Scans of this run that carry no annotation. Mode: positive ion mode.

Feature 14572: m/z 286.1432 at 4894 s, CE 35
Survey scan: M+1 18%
201.0155|100
202.0239|58

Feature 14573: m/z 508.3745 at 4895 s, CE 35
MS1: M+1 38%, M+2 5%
181.0598|70
184.1376|16
224.1665|9
240.1100|100
283.3213|6
327.2028|5
426.4251|6
432.3595|10
443.4460|7
449.5133|6
476.2481|34
477.3790|8
489.8614|23
490.6716|37

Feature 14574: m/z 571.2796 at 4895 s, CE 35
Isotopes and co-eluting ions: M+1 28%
201.0858|4
286.2526|100
375.3771|6
457.3487|4
486.1995|9
490.3848|5
499.1861|8
500.3592|3
539.2712|4
552.6494|10
553.5402|15

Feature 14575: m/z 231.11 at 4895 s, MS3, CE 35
172.9871|5
183.1318|4
187.1002|15
201.1129|10
203.1417|7
213.0437|100

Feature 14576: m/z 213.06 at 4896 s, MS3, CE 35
134.8689|5
155.0400|34
182.9744|100
185.1370|15
200.2564|5

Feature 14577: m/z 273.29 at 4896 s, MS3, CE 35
119.0236|74
120.9230|12
132.8107|49
146.9091|13
160.8696|16
174.9302|9
177.2380|56
189.1034|100
191.1776|10
193.4416|7
217.3343|21
231.3607|9
245.5050|21

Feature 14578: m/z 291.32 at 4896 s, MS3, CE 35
137.3342|39
147.3311|12
273.2213|100

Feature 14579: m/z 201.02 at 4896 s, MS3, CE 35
114.9969|12
143.0242|60
159.0241|15
170.9710|100
172.9643|58

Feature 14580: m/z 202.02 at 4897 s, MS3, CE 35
115.0943|7
116.0330|26
143.3008|7
143.9975|72
160.0408|32
166.1655|3
171.0678|7
172.0458|100
172.9539|15
174.0437|94

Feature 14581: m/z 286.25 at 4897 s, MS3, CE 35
135.0669|14
201.0351|100

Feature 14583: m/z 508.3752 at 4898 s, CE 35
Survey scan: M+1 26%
181.0446|64
184.0701|46
240.0450|100
295.1711|9
326.6791|11
369.1409|4
376.4527|3
381.3642|5
395.1831|8
434.4658|7
449.3220|6
454.3423|9
462.5623|4
464.7612|3
476.2527|23
482.8332|12
490.3277|19
491.0470|4
499.3006|15

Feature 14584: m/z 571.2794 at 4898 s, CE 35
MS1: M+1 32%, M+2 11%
178.9573|4
201.0006|7
215.9437|4
223.1620|4
286.2578|100
296.1860|6
377.3375|6
389.1747|6
405.2781|4
479.3855|4
480.8235|4
485.9316|5
511.4819|4
540.9285|3
552.3832|6
553.3777|13
554.5013|8

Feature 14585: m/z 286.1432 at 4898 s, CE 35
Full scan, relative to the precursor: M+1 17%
134.9523|4
201.0385|100
202.0396|83

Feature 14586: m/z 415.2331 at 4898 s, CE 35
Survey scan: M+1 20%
253.1228|19
302.2235|100
355.2688|82
356.2713|14
369.2996|4
383.1396|3
397.3780|15

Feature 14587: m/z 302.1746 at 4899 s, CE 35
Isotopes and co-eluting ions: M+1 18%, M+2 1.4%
134.9916|30
135.9681|10
180.1260|14
181.1708|22
188.0979|4
189.9543|7
201.0206|5
202.1102|7
213.1330|16
214.0544|42
230.9937|42
232.0640|100
273.1547|7
285.1689|7

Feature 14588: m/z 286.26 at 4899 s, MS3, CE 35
201.0353|100

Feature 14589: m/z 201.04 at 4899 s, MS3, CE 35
115.0343|19
142.9368|51
159.0951|15
171.0213|100
172.9955|52

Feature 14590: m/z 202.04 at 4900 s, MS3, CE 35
116.0574|13
134.5399|3
143.3924|9
144.0725|29
158.8710|4
160.1093|15
170.9826|12
172.0544|100
173.0597|4
174.0419|62

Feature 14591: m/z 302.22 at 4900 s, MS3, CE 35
134.9883|10
180.0232|12
201.1301|14
213.2841|56
215.3017|10
231.1359|100

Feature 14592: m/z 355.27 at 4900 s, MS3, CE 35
164.7816|3
235.3912|14
253.0527|100
295.4892|7
318.2206|5
318.8364|7

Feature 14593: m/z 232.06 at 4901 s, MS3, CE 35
188.1528|10
202.1386|8
204.1431|4
214.1762|100

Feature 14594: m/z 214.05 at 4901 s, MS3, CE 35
134.7843|4
156.3091|7
165.7374|4
183.1205|20
184.0891|100
185.0719|9
186.0525|17

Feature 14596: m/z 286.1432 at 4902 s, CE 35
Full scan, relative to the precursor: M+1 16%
201.0188|100

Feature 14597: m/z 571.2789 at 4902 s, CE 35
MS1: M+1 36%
201.2513|9
221.0875|4
273.0923|6
286.1381|100
355.0963|6
456.3322|8
499.1041|13
511.4553|13
525.2881|3
562.1793|17

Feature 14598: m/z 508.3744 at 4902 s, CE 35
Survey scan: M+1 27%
180.9734|41
184.2273|17
240.1784|100
290.0729|4
346.2254|4
354.6850|6
395.3860|5
407.3491|5
428.0430|5
430.7910|3
459.3169|4
461.4442|11
462.5573|8
473.4283|5
476.1789|24
477.3970|4
489.4651|22
490.5337|37
498.3256|7

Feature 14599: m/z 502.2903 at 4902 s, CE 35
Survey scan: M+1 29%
269.1217|6
361.3721|80
441.2750|11
459.6768|3
484.2228|100
485.0548|4

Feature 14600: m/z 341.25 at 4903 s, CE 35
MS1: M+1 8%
247.2791|3
323.2668|100

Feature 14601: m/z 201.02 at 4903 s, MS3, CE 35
114.9051|17
142.9708|64
159.0131|17
171.0305|100
173.0021|77

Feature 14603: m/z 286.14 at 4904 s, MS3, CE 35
201.0658|100

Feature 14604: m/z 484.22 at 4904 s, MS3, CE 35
146.1519|3
269.1116|50
285.3114|10
287.3214|70
317.2477|9
330.4187|8
385.3560|12
422.3548|19
441.3082|100

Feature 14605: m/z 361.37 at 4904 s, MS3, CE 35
149.0750|29
161.0773|15
189.3177|16
201.3349|100
227.0637|26
269.2316|73
291.3060|64

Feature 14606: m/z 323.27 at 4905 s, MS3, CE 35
98.9327|3
105.0508|4
106.8320|8
118.8708|8
120.8620|6
143.1373|7
145.3049|8
146.8319|3
149.1634|9
155.2038|12
157.0096|4
160.9558|5
162.9206|4
168.9793|6
173.1258|8
183.0767|22
188.9659|4
196.9821|8
209.3567|3
219.1879|7
226.9361|6
230.9377|7
235.1500|3
239.2064|9
242.9233|3
245.2203|25
247.1877|41
249.1207|8
263.1951|18
279.3200|9
281.3395|12
287.3715|8
295.2192|36
305.2896|100
321.2095|8

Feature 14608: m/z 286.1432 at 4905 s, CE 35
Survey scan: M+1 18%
201.0769|100

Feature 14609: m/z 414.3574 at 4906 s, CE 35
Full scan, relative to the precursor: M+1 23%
253.1684|35
355.3567|100
396.2267|8

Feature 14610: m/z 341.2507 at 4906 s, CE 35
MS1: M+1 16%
247.2620|3
323.3414|100

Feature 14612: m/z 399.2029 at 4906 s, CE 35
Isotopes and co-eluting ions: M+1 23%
113.8706|5
286.2000|100
309.3441|5
311.3636|5
341.2896|3
353.3532|7
355.0660|4
367.1417|3
381.2894|28
382.2373|5
385.2017|3

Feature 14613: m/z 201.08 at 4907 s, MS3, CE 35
115.0031|10
133.8156|4
143.0562|45
159.0074|14
170.9518|100
173.0591|52
181.6609|3

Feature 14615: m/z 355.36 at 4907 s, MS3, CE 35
171.0863|7
253.1198|100
319.4347|3

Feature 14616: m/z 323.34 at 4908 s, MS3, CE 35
109.1688|9
119.0629|8
120.9591|10
123.1066|12
131.0648|9
140.7661|10
144.9818|25
149.1292|11
163.1342|7
167.0958|10
168.9675|7
175.2327|8
181.1474|11
183.1497|30
184.9641|9
191.2430|8
197.1224|16
203.1504|15
209.0108|7
221.0965|22
239.2703|10
241.1513|19
245.3029|35
247.2632|100
251.2399|9
259.5638|6
267.1113|22
277.2470|8
278.0586|14
279.2339|11
281.3054|32
287.3680|41
291.3571|9
295.3146|15
300.6856|21
305.2044|100

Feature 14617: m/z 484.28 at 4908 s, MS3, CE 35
147.0157|8
232.3208|5
269.3692|16
287.1682|15
314.3074|20
371.1605|7
385.2662|11
441.3435|100

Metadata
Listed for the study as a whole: food metagenome, blank sample
MS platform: LTQ-FT (Thermo Fisher Scientific)
Sample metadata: organism: food metagenome; food: Pork sausage Vienna
Dataset: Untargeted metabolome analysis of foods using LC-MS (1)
